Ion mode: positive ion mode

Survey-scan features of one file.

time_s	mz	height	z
1011	103.960	2.0e1	-
1011	645.613	9.7e1	-
1011	391.288	5.4e1	-
1011	661.491	3.2e1	-
1011	504.416	2.7e1	-
1012	575.519	8.5e1	-
1012	627.592	7.1e1	-
1012	730.704	5.7e1	-
1012	729.717	3.6e1	-
1012	838.847	3.6e1	-
1012	102.084	3.3e1	-
1012	490.439	3.2e1	-
1012	500.508	4.0e1	-
1013	642.605	1.0e2	-
1013	553.546	9.4e1	-
1013	770.814	5.9e1	-
1013	391.300	4.6e1	-
1013	512.519	8.8e1	-
1013	563.533	8.2e1	-
1014	144.986	9.3e1	-
1014	686.658	8.3e1	-
1014	498.501	5.5e1	-
1014	687.630	5.1e1	-
1014	146.986	3.9e1	-
1014	631.608	1.1e2	-
1014	688.673	1.0e2	-
1014	558.511	6.2e1	-
1014	486.497	3.2e1	-
1014	102.095	3.1e1	-
1014	385.296	2.3e1	-
1014	774.842	2.0e1	-
1015	591.568	9.7e1	-
1015	693.684	5.8e1	-
1015	559.487	5.7e1	-
1015	482.470	5.5e1	-
1015	508.462	5.0e1	-
1015	577.547	9.6e1	-
1016	362.937	7.9e1	-
1016	498.903	8.3e1	-
1016	391.281	4.0e1	-
1016	313.242	3.3e1	-
1016	740.684	3.1e1	-
1016	555.446	2.3e1	-
1017	603.558	9.7e1	-
1017	614.570	9.3e1	-
1017	506.472	6.7e1	-
1017	494.460	4.4e1	-
1017	485.377	3.1e1	-
1017	732.746	6.2e1	-
1018	399.318	6.0e1	-
1018	492.447	3.9e1	-
1018	414.273	3.9e1	-
1018	528.538	5.1e1	-
1018	500.533	2.6e1	-
1019	595.446	2.8e1	-
1019	102.092	2.3e1	-
1019	462.869	2.4e1	-
1020	340.151	5.2e1	-
1021	577.556	9.0e1	-
1021	784.750	2.7e1	-
1022	495.471	4.0e1	-
1022	659.607	7.5e1	-
1022	961.565	7.5e1	-
1023	573.524	7.0e1	-
1023	684.622	6.1e1	-
1023	517.445	4.3e1	-
1023	689.656	8.1e1	-
1023	744.808	3.6e1	-
1024	546.502	1.0e2	-
1024	509.483	5.9e1	-
1024	705.797	4.5e1	-
1024	728.672	4.3e1	-
1024	506.471	8.3e1	-
1024	558.500	7.6e1	-
1024	933.534	7.2e1	-
1024	537.914	5.7e1	-
1024	530.465	4.7e1	-
1024	462.853	3.7e1	-
1024	673.893	3.4e1	-
1024	102.087	3.4e1	-
1025	557.468	3.5e1	-
1025	637.621	1.1e2	-
1025	551.525	9.5e1	-
1025	533.494	6.6e1	-
1026	519.486	5.0e1	-
1026	680.708	1.0e2	-
1026	705.664	6.0e1	-
1027	566.897	1.0e2	-
1027	584.599	1.0e2	-
1028	492.454	6.0e1	-
1028	487.374	9.5e1	-
1028	494.482	8.2e1	-
1028	669.628	7.8e1	-
1028	687.689	7.7e1	-
1029	641.589	1.0e2	-
1029	587.539	9.3e1	-
1029	513.520	4.6e1	-
1029	746.743	5.5e1	-
1030	651.656	9.9e1	-
1030	144.989	1.0e2	-
1030	601.542	8.8e1	-
1030	657.615	8.5e1	-
1030	504.459	4.9e1	-
1031	700.680	1.0e2	-
1031	673.644	9.7e1	-
1031	716.714	9.4e1	-
1031	523.508	7.6e1	-
1031	385.298	3.5e1	-
1031	102.095	3.5e1	-
1031	704.706	1.1e2	-
1031	570.584	9.6e1	-
1031	699.664	7.4e1	-
1031	480.466	6.3e1	-
1031	605.919	5.2e1	-
1031	598.852	4.2e1	-
1031	515.387	3.2e1	-
1032	520.490	9.1e1	-
1032	572.538	9.1e1	-
1032	641.598	1.0e2	-
1032	559.501	6.6e1	-
1032	507.473	5.7e1	-
1033	643.596	1.0e2	-
1033	734.791	1.0e2	-
1033	661.631	9.7e1	-
1033	144.985	7.6e1	-
1033	401.946	6.3e1	-
1033	492.459	5.8e1	-
1033	146.988	4.2e1	-
1034	702.869	1.0e2	-
1034	629.584	9.9e1	-
1034	495.469	5.0e1	-
1034	675.655	1.0e2	-
1034	468.445	4.7e1	-
1035	689.672	1.0e2	-
1035	537.516	9.7e1	-
1035	730.794	3.3e1	-
1035	558.506	1.0e2	-
1035	441.318	5.5e1	-
1035	486.506	3.5e1	-
1036	699.651	6.1e1	-
1036	733.769	3.5e1	-
1036	780.715	2.4e1	-
1036	512.534	1.1e2	-
1036	525.513	8.8e1	-
1036	691.685	7.5e1	-
1036	729.688	4.7e1	-
1037	528.540	6.8e1	-
1037	715.730	4.0e1	-
1038	532.474	9.7e1	-
1038	709.747	3.6e1	-
1038	129.994	6.2e1	-
1038	742.699	5.0e1	-
1039	575.524	1.1e2	-
1039	481.456	3.4e1	-
1039	496.486	8.6e1	-
1039	466.468	3.6e1	-
1040	625.611	1.1e2	-
1040	703.683	1.0e2	-
1040	724.691	5.9e1	-
1040	486.523	3.4e1	-
1041	736.744	6.3e1	-
1041	469.931	7.8e1	-
1041	537.920	5.2e1	-
1042	508.495	1.0e2	-
1042	355.281	6.7e1	-
1042	709.725	4.8e1	-
1042	102.089	3.0e1	-
1042	663.643	1.1e2	-
1042	480.461	5.2e1	-
1042	441.322	3.2e1	-
1043	512.521	1.1e2	-
1043	570.587	1.0e2	-
1043	587.537	8.8e1	-
1043	537.526	1.0e2	-
1043	714.705	9.9e1	-
1044	667.659	8.5e1	-
1044	495.459	5.1e1	-
1044	870.795	4.7e1	-
1044	625.541	4.3e1	-
1044	532.474	9.8e1	-
1044	525.517	7.9e1	-
1044	469.938	7.7e1	-
1044	489.418	3.1e1	-
1045	701.675	6.5e1	-
1045	519.456	4.7e1	-
1045	401.937	4.5e1	-
1045	520.491	1.1e2	-
1045	506.467	8.3e1	-
1045	698.652	7.6e1	-
1045	756.758	5.8e1	-
1045	742.685	5.4e1	-
1046	731.715	5.9e1	-
1046	406.332	4.9e1	-
1046	877.848	3.9e1	-
1046	745.654	3.5e1	-
1046	697.613	3.3e1	-
1047	712.661	7.2e1	-
1048	496.489	1.0e2	-
1048	693.716	6.4e1	-
1048	746.746	6.0e1	-
